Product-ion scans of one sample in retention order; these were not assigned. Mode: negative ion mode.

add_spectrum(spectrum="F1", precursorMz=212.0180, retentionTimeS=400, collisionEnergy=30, mzs=np.array([156.012, 148.112, 146.097, 141.000, 136.043, 134.027, 92.049]), intensities=np.array([204, 1000, 416, 311, 223, 48, 272]))

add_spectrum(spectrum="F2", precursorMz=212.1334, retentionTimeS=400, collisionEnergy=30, mzs=np.array([212.133, 156.011, 148.112, 146.096, 141.001, 136.043, 92.049]), intensities=np.array([64, 237, 1000, 458, 333, 228, 310]))

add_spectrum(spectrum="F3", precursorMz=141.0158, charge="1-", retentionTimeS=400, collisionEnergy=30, mzs=np.array([141.019, 138.953, 136.989, 114.010, 111.991, 109.849, 102.089, 90.908, 86.996, 86.957]), intensities=np.array([1000, 771, 780, 878, 731, 821, 721, 867, 739, 797]))

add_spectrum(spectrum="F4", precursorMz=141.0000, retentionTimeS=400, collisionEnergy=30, mzs=np.array([80.879, 70.939]), intensities=np.array([1000, 932]))

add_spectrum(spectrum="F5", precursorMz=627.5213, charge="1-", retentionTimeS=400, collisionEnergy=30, mzs=np.array([217.525, 153.452, 138.153, 100.017, 94.429, 77.945, 72.288]), intensities=np.array([1000, 431, 462, 426, 480, 427, 451]))

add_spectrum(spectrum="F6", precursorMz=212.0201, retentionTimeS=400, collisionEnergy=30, mzs=np.array([156.011, 148.112, 146.097, 141.000, 136.043, 134.027, 92.049]), intensities=np.array([182, 1000, 434, 318, 214, 55, 287]))

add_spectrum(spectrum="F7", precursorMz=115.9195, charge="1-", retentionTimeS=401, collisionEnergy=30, mzs=np.array([115.919, 99.925, 89.013]), intensities=np.array([1000, 190, 770]))

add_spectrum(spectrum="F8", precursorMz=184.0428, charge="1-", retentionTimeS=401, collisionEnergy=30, mzs=np.array([184.043, 182.026, 166.032, 163.112, 157.051, 130.001, 119.928, 94.979, 76.969]), intensities=np.array([1000, 13, 147, 11, 22, 10, 9, 21, 71]))

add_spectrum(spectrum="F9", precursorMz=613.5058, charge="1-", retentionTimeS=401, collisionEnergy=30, mzs=np.array([510.354, 481.297, 445.716, 338.061, 304.251, 213.936, 95.112]), intensities=np.array([158, 188, 136, 151, 162, 1000, 120]))

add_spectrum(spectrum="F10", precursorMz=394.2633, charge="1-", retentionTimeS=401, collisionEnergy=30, mzs=np.array([348.954, 304.497, 290.204, 220.657, 114.808, 113.780, 85.587]), intensities=np.array([682, 649, 696, 1000, 590, 635, 595]))

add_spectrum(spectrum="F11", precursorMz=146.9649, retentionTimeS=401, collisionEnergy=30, mzs=np.array([130.885, 108.862]), intensities=np.array([1000, 960]))

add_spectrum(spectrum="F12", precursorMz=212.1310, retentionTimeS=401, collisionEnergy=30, mzs=np.array([156.012, 148.112, 146.097, 141.000, 136.043, 134.027, 92.049]), intensities=np.array([246, 1000, 475, 297, 246, 59, 316]))

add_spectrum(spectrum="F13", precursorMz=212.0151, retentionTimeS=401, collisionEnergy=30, mzs=np.array([156.011, 148.112, 146.096, 141.000, 136.043, 92.049]), intensities=np.array([198, 1000, 441, 287, 223, 329]))

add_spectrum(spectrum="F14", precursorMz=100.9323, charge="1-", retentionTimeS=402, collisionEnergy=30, mzs=np.array([100.932, 99.925]), intensities=np.array([1000, 764]))

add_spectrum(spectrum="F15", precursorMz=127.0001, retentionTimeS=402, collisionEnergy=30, mzs=np.array([115.826, 74.670]), intensities=np.array([1000, 912]))

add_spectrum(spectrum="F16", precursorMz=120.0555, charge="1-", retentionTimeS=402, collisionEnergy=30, mzs=np.array([120.056, 78.539, 73.365]), intensities=np.array([1000, 57, 57]))

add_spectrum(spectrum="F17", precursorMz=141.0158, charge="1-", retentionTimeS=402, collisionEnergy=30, mzs=np.array([141.019, 114.008, 80.045]), intensities=np.array([1000, 706, 643]))

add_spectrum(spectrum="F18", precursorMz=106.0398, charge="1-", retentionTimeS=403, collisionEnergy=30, mzs=np.array([106.040, 90.009, 74.265]), intensities=np.array([1000, 48, 36]))

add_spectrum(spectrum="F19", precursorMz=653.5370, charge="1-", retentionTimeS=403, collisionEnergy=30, mzs=np.array([590.205, 512.177, 266.239, 259.315, 139.027]), intensities=np.array([911, 941, 1000, 972, 908]))

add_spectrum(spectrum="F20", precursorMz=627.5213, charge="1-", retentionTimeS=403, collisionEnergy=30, mzs=np.array([627.516, 389.760, 172.942, 158.112, 79.060]), intensities=np.array([1000, 718, 737, 655, 634]))

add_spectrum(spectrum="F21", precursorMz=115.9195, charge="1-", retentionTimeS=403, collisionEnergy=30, mzs=np.array([115.919, 99.925, 97.916, 89.013]), intensities=np.array([1000, 233, 68, 398]))

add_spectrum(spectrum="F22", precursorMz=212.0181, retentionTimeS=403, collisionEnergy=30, mzs=np.array([156.011, 148.112, 146.097, 141.001, 136.043, 92.049]), intensities=np.array([202, 1000, 476, 286, 216, 292]))

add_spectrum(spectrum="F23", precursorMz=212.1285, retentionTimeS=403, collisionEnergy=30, mzs=np.array([212.132, 156.012, 148.112, 146.097, 141.000, 136.043, 134.027, 92.049]), intensities=np.array([51, 195, 1000, 474, 285, 210, 64, 268]))

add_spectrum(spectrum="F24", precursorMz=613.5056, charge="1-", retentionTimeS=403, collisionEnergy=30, mzs=np.array([607.169, 510.029, 481.297, 304.256, 277.209, 88.895]), intensities=np.array([317, 292, 1000, 450, 305, 254]))

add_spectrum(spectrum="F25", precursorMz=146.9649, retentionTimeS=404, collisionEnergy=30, mzs=np.array([146.961, 122.907, 113.959, 100.872]), intensities=np.array([959, 1000, 901, 976]))

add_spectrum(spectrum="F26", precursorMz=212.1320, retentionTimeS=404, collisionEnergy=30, mzs=np.array([156.011, 148.112, 146.097, 141.000, 136.043, 92.049]), intensities=np.array([216, 1000, 463, 307, 213, 296]))

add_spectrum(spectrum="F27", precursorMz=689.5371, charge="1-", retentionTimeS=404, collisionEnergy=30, mzs=np.array([682.607, 627.168, 223.955, 150.843]), intensities=np.array([974, 1000, 838, 778]))

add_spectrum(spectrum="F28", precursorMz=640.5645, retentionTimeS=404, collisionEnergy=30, mzs=np.array([251.937, 220.660, 202.551, 182.882, 100.516, 75.182]), intensities=np.array([668, 1000, 652, 644, 585, 681]))

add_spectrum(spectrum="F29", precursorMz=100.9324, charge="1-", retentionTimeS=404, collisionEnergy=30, mzs=np.array([100.932, 83.117]), intensities=np.array([1000, 6]))

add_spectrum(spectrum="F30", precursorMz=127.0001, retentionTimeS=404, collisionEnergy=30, mzs=np.array([114.124, 113.113, 109.126, 90.861, 87.001]), intensities=np.array([955, 954, 1000, 897, 862]))

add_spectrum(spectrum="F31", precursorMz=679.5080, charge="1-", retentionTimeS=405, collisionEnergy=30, mzs=np.array([644.852, 220.651, 146.493, 114.129, 107.509, 100.201, 75.876]), intensities=np.array([756, 866, 638, 694, 673, 1000, 712]))

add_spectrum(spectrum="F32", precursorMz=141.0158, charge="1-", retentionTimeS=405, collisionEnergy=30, mzs=np.array([141.019, 114.604, 79.833, 77.598, 75.369]), intensities=np.array([1000, 757, 649, 811, 690]))

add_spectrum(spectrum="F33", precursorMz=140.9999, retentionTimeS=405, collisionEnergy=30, mzs=np.array([138.833, 107.088, 98.955]), intensities=np.array([1000, 946, 934]))

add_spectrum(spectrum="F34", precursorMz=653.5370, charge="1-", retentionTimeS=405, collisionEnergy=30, mzs=np.array([490.467, 454.424, 304.249, 233.878, 159.849, 88.954, 84.020]), intensities=np.array([604, 610, 1000, 604, 481, 563, 556]))

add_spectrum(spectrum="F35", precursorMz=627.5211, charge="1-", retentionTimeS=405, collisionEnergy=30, mzs=np.array([627.522, 597.427, 304.236, 121.095]), intensities=np.array([1000, 285, 338, 303]))

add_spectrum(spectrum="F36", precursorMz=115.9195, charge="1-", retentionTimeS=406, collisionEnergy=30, mzs=np.array([115.920, 99.925, 89.013]), intensities=np.array([1000, 104, 510]))

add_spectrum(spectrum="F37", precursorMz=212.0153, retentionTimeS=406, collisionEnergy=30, mzs=np.array([212.012, 156.012, 148.112, 146.096, 141.000, 136.043, 134.027, 92.049]), intensities=np.array([54, 203, 1000, 424, 254, 213, 62, 275]))

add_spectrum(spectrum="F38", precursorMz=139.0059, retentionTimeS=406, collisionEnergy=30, mzs=np.array([139.006, 96.959, 93.724, 75.288]), intensities=np.array([342, 1000, 34, 35]))

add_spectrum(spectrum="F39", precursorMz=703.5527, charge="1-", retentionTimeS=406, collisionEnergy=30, mzs=np.array([586.428, 540.499, 304.259, 154.927]), intensities=np.array([781, 592, 1000, 623]))

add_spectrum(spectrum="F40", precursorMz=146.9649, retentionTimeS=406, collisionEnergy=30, mzs=np.array([86.276]), intensities=np.array([1000]))

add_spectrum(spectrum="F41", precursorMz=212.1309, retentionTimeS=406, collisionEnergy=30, mzs=np.array([156.012, 148.112, 146.097, 141.000, 136.043, 134.027, 92.049]), intensities=np.array([212, 1000, 433, 301, 212, 54, 278]))

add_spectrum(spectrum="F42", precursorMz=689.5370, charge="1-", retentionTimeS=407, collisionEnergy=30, mzs=np.array([287.992, 259.337, 259.303, 220.612, 126.707, 122.962, 96.756, 74.141]), intensities=np.array([507, 491, 541, 1000, 460, 480, 505, 505]))

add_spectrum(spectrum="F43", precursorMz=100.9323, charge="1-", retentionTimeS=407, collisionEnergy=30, mzs=np.array([100.967, 100.932, 99.925]), intensities=np.array([11, 1000, 764]))

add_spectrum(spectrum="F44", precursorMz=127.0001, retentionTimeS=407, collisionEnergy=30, mzs=np.array([115.865, 80.811]), intensities=np.array([926, 1000]))

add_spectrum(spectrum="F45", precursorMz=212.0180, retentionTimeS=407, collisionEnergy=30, mzs=np.array([156.012, 148.112, 146.096, 141.000, 136.043, 134.027, 92.049]), intensities=np.array([197, 1000, 450, 297, 218, 55, 298]))

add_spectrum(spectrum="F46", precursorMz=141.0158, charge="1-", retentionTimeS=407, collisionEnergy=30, mzs=np.array([141.019, 114.061, 100.144, 82.687]), intensities=np.array([1000, 725, 783, 708]))

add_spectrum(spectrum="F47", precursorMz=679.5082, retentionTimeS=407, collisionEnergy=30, mzs=np.array([619.589, 277.744, 220.673, 220.653, 218.297, 181.634, 126.302, 123.479, 95.970]), intensities=np.array([1000, 172, 236, 233, 178, 158, 185, 176, 203]))

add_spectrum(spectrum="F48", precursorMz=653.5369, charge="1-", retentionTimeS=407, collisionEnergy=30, mzs=np.array([593.570, 592.576, 352.322, 337.332, 336.327, 237.222]), intensities=np.array([1000, 51, 45, 250, 183, 67]))

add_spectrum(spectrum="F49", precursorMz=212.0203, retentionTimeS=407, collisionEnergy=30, mzs=np.array([156.011, 148.112, 146.096, 141.001, 136.043, 92.049]), intensities=np.array([218, 1000, 504, 341, 229, 330]))

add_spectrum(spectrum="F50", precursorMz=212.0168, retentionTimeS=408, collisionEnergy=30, mzs=np.array([156.011, 148.112, 146.096, 141.000, 136.042, 134.027, 92.049]), intensities=np.array([171, 1000, 457, 305, 213, 64, 251]))

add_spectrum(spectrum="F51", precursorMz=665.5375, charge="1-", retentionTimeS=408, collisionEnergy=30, mzs=np.array([619.590, 540.952, 468.217, 437.063, 428.064, 82.064, 70.033]), intensities=np.array([1000, 838, 866, 725, 951, 670, 666]))

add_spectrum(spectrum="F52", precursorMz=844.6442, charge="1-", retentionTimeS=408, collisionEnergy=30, mzs=np.array([844.644, 808.672, 333.280, 246.063]), intensities=np.array([1000, 294, 68, 42]))

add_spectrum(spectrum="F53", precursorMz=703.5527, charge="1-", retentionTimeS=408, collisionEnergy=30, mzs=np.array([304.259, 263.466, 161.413, 155.235, 122.800, 120.222]), intensities=np.array([1000, 628, 614, 597, 613, 582]))

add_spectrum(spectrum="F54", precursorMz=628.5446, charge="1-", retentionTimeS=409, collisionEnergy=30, mzs=np.array([464.316, 404.168, 335.956, 224.950]), intensities=np.array([1000, 208, 244, 227]))

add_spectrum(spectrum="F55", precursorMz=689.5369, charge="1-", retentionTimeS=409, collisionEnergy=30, mzs=np.array([453.767, 304.231, 195.543, 144.829]), intensities=np.array([779, 1000, 769, 942]))

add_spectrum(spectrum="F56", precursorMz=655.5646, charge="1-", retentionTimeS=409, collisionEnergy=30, mzs=np.array([620.232, 595.579, 463.275, 338.215, 338.010, 337.332, 304.247, 244.255, 179.084, 143.886]), intensities=np.array([430, 1000, 510, 419, 478, 469, 773, 562, 396, 409]))

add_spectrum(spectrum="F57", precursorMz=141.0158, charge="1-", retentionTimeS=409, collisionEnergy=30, mzs=np.array([141.020, 114.008, 103.978, 92.359, 88.727, 74.276]), intensities=np.array([1000, 614, 599, 583, 666, 608]))

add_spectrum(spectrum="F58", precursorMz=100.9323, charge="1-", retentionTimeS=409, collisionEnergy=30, mzs=np.array([100.966, 100.932, 99.925]), intensities=np.array([9, 1000, 712]))

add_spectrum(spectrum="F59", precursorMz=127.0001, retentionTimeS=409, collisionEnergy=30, mzs=np.array([121.233]), intensities=np.array([1000]))

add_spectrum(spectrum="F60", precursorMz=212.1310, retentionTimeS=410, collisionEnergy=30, mzs=np.array([212.134, 156.011, 148.112, 146.096, 141.000, 136.043, 92.049]), intensities=np.array([70, 195, 1000, 455, 268, 190, 256]))

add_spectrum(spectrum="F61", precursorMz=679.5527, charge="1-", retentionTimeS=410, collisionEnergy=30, mzs=np.array([619.587, 589.567, 587.569, 549.070, 363.347, 362.344, 338.316, 319.305, 304.252, 237.222]), intensities=np.array([1000, 44, 39, 38, 197, 190, 37, 41, 42, 59]))

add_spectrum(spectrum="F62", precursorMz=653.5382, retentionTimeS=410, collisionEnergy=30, mzs=np.array([593.571, 563.559, 337.331, 336.327, 310.312, 294.287, 293.285, 263.238, 238.226, 237.222]), intensities=np.array([1000, 90, 277, 246, 48, 59, 60, 52, 53, 85]))

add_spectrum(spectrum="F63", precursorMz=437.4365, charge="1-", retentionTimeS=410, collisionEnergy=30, mzs=np.array([437.437, 109.356]), intensities=np.array([1000, 14]))

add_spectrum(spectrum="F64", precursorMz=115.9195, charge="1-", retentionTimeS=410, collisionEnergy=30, mzs=np.array([115.920, 99.925, 89.013]), intensities=np.array([1000, 167, 652]))

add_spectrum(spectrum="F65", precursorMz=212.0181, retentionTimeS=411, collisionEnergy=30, mzs=np.array([156.011, 148.112, 146.096, 141.001, 136.043, 134.027, 92.049]), intensities=np.array([219, 1000, 457, 271, 229, 51, 303]))

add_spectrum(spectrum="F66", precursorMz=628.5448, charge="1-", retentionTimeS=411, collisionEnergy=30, mzs=np.array([602.663, 600.873, 304.251, 111.994]), intensities=np.array([646, 581, 1000, 535]))

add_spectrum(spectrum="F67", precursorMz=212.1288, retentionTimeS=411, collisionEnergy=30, mzs=np.array([156.011, 148.112, 146.097, 141.001, 136.043, 92.049]), intensities=np.array([177, 1000, 468, 309, 216, 302]))

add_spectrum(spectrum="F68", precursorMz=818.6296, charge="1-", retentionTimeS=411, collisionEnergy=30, mzs=np.array([818.633, 782.650, 620.603, 281.249, 255.233, 194.149, 189.235, 138.985, 113.102, 111.063]), intensities=np.array([1000, 197, 139, 416, 137, 94, 97, 88, 91, 93]))

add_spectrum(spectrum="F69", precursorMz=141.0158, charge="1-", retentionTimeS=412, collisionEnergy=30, mzs=np.array([130.150, 117.212, 106.644, 102.398, 80.717]), intensities=np.array([839, 967, 1000, 814, 941]))

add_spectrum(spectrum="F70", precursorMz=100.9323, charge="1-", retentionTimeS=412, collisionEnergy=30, mzs=np.array([100.932, 71.903]), intensities=np.array([1000, 5]))

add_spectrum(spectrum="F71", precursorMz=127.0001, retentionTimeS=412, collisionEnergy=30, mzs=np.array([125.331, 87.673]), intensities=np.array([1000, 915]))

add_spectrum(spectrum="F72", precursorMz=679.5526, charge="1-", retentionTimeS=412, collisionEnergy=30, mzs=np.array([619.589, 455.787, 363.346, 193.789, 158.107, 74.967]), intensities=np.array([1000, 101, 149, 107, 103, 101]))

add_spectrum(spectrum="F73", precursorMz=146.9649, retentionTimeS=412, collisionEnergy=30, mzs=np.array([110.695, 93.095, 79.543]), intensities=np.array([1000, 898, 878]))

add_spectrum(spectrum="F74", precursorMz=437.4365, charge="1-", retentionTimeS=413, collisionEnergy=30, mzs=np.array([437.437, 304.257, 109.356]), intensities=np.array([1000, 5, 10]))

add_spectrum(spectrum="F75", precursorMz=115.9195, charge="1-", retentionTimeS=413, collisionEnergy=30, mzs=np.array([115.919, 99.924, 89.013]), intensities=np.array([1000, 134, 607]))

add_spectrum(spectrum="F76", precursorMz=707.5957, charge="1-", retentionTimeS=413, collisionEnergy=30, mzs=np.array([585.990, 509.539, 304.238, 155.164]), intensities=np.array([654, 553, 1000, 733]))

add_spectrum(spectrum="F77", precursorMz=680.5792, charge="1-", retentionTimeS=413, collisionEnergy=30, mzs=np.array([620.589, 482.652, 244.680, 220.678, 220.656, 183.469, 98.492]), intensities=np.array([896, 690, 696, 1000, 683, 629, 656]))

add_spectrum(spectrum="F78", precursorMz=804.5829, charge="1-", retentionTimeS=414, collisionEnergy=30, mzs=np.array([621.792, 490.476, 329.160, 237.751, 213.957, 158.975, 116.927, 115.919, 100.932, 99.924]), intensities=np.array([15, 15, 15, 13, 86, 399, 18, 1000, 333, 24]))

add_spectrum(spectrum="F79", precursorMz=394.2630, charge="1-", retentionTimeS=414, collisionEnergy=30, mzs=np.array([314.711, 312.041, 289.546, 220.681, 187.289, 142.649, 105.211, 96.504, 72.446]), intensities=np.array([795, 788, 893, 1000, 763, 809, 760, 762, 800]))

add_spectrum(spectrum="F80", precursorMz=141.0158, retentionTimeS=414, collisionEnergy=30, mzs=np.array([141.020, 81.211]), intensities=np.array([1000, 724]))

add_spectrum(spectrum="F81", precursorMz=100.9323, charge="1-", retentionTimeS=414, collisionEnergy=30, mzs=np.array([100.932, 84.959]), intensities=np.array([1000, 7]))

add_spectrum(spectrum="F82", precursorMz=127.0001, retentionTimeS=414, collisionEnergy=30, mzs=np.array([87.188]), intensities=np.array([1000]))

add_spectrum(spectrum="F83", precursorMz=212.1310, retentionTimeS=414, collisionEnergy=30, mzs=np.array([156.012, 148.112, 146.096, 141.001, 136.043, 92.049]), intensities=np.array([228, 1000, 481, 339, 216, 322]))

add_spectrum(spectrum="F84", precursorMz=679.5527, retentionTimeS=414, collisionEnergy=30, mzs=np.array([635.000, 619.588, 590.121, 365.362, 364.357, 322.319, 291.778]), intensities=np.array([75, 1000, 84, 311, 112, 93, 78]))

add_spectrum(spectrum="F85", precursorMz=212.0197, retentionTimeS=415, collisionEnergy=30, mzs=np.array([156.011, 148.112, 146.097, 141.000, 136.043, 92.049]), intensities=np.array([197, 1000, 433, 338, 214, 311]))

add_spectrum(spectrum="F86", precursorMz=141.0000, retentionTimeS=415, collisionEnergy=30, mzs=np.array([127.890, 114.009]), intensities=np.array([685, 1000]))

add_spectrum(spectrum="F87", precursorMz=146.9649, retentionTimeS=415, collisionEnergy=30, mzs=np.array([147.055, 147.019]), intensities=np.array([1000, 974]))

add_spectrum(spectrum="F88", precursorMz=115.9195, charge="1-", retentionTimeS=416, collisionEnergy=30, mzs=np.array([115.920, 99.925, 89.013]), intensities=np.array([1000, 158, 589]))

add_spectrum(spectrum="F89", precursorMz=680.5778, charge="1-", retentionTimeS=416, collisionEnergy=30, mzs=np.array([620.589, 475.419, 304.242, 84.021]), intensities=np.array([1000, 155, 234, 146]))

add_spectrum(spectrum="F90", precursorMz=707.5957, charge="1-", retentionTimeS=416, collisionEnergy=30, mzs=np.array([686.066, 629.527, 304.255, 98.972]), intensities=np.array([644, 702, 1000, 486]))

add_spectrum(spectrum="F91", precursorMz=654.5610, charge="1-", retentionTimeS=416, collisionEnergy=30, mzs=np.array([639.073, 454.143, 259.122, 230.276]), intensities=np.array([902, 846, 943, 1000]))

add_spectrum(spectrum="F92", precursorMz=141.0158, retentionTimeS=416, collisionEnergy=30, mzs=np.array([141.019, 135.114, 133.937, 130.100, 128.082, 121.066, 119.101, 114.974, 74.076, 70.990]), intensities=np.array([946, 1000, 765, 985, 913, 831, 917, 837, 912, 764]))

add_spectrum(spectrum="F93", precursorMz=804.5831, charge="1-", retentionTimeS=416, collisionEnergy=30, mzs=np.array([710.375, 281.249, 213.940, 164.198, 158.975, 148.949, 116.928, 115.920, 100.932, 99.925]), intensities=np.array([15, 26, 84, 14, 436, 13, 23, 1000, 288, 19]))

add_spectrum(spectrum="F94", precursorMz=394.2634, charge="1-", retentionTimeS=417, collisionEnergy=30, mzs=np.array([219.288, 219.266, 91.678, 89.202, 73.271]), intensities=np.array([664, 1000, 730, 663, 600]))

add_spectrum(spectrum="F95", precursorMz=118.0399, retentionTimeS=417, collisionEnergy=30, mzs=np.array([118.040, 100.924, 91.029]), intensities=np.array([1000, 209, 627]))

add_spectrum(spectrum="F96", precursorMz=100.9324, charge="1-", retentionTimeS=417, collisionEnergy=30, mzs=np.array([100.932, 99.925]), intensities=np.array([1000, 620]))

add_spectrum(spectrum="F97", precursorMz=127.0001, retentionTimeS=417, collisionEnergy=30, mzs=np.array([122.061]), intensities=np.array([1000]))

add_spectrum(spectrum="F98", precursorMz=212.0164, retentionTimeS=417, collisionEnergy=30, mzs=np.array([156.011, 148.112, 146.097, 141.000, 136.043, 134.027, 92.049]), intensities=np.array([166, 1000, 420, 293, 185, 52, 268]))

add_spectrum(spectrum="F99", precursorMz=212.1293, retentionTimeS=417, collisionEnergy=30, mzs=np.array([156.011, 148.112, 146.096, 141.000, 136.043, 134.027, 92.049]), intensities=np.array([210, 1000, 460, 314, 229, 85, 319]))

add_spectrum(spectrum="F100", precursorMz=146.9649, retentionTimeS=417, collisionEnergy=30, mzs=np.array([139.894, 89.568, 72.000]), intensities=np.array([983, 938, 1000]))

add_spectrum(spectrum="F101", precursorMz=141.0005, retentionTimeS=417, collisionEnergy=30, mzs=np.array([118.628, 79.005, 71.124]), intensities=np.array([1000, 920, 775]))

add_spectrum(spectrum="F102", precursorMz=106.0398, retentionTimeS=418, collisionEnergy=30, mzs=np.array([106.040, 77.400]), intensities=np.array([1000, 30]))

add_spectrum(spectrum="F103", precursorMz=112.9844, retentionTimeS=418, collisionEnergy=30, mzs=np.array([94.954, 73.251]), intensities=np.array([1000, 818]))

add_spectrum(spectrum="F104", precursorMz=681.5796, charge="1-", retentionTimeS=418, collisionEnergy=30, mzs=np.array([332.125, 301.782, 219.413, 151.298]), intensities=np.array([402, 453, 1000, 395]))

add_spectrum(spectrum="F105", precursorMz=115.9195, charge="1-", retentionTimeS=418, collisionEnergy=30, mzs=np.array([115.920, 99.924, 89.013]), intensities=np.array([1000, 152, 421]))

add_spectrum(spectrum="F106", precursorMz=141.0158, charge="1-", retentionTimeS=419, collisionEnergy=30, mzs=np.array([141.019, 120.960, 112.006]), intensities=np.array([1000, 543, 515]))

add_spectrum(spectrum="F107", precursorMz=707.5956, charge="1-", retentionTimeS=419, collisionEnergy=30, mzs=np.array([647.531, 629.527, 628.290, 219.132, 204.151, 97.972]), intensities=np.array([405, 331, 283, 1000, 273, 237]))

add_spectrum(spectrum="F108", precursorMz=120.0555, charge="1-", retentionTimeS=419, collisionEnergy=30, mzs=np.array([120.056, 96.735, 74.642, 71.079]), intensities=np.array([1000, 53, 67, 52]))

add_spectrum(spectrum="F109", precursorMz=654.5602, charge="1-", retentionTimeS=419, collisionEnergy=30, mzs=np.array([624.803, 336.236, 234.891, 151.161, 141.042, 140.106]), intensities=np.array([940, 1000, 917, 967, 847, 826]))

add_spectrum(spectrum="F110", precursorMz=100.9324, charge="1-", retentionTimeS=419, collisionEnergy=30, mzs=np.array([100.932, 99.925]), intensities=np.array([1000, 702]))

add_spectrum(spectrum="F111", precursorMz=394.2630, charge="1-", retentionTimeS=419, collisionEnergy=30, mzs=np.array([233.368, 220.330, 205.987, 122.129, 88.408]), intensities=np.array([724, 1000, 707, 841, 687]))

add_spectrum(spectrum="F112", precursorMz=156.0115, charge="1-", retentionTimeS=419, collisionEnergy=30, mzs=np.array([156.012, 92.049, 79.980]), intensities=np.array([1000, 401, 17]))

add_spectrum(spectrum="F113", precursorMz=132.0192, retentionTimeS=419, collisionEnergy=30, mzs=np.array([91.029, 88.126, 77.013]), intensities=np.array([958, 227, 1000]))

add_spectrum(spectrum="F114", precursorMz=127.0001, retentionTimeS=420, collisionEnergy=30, mzs=np.array([86.528, 70.507]), intensities=np.array([1000, 922]))

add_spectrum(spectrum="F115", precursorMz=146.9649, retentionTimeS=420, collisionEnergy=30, mzs=np.array([131.307, 111.078, 107.052, 77.101]), intensities=np.array([832, 1000, 915, 927]))

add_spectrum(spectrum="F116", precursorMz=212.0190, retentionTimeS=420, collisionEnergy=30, mzs=np.array([156.011, 148.112, 146.097, 141.000, 136.043, 134.027, 92.049]), intensities=np.array([213, 1000, 442, 256, 223, 58, 274]))

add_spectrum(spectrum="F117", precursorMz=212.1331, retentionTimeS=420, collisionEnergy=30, mzs=np.array([212.137, 156.011, 148.112, 146.097, 141.000, 136.043, 134.027, 92.049]), intensities=np.array([75, 210, 1000, 459, 302, 218, 51, 287]))

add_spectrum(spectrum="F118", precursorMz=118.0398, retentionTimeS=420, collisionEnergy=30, mzs=np.array([118.040, 100.925, 91.029]), intensities=np.array([1000, 166, 524]))

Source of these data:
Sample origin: Homo sapiens
Mass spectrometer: Thermo Q Exactive HF hybrid Orbitrap
Preparation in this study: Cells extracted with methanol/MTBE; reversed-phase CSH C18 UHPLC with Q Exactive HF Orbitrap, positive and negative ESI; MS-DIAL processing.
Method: reversed phase C18, negative mode
Material: iPSC-derived cardiomyocytes
Mass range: lowmz
Treatment: fatty acid supplementation
Time: 6 days
Genotype: HADHA knockout
Dataset: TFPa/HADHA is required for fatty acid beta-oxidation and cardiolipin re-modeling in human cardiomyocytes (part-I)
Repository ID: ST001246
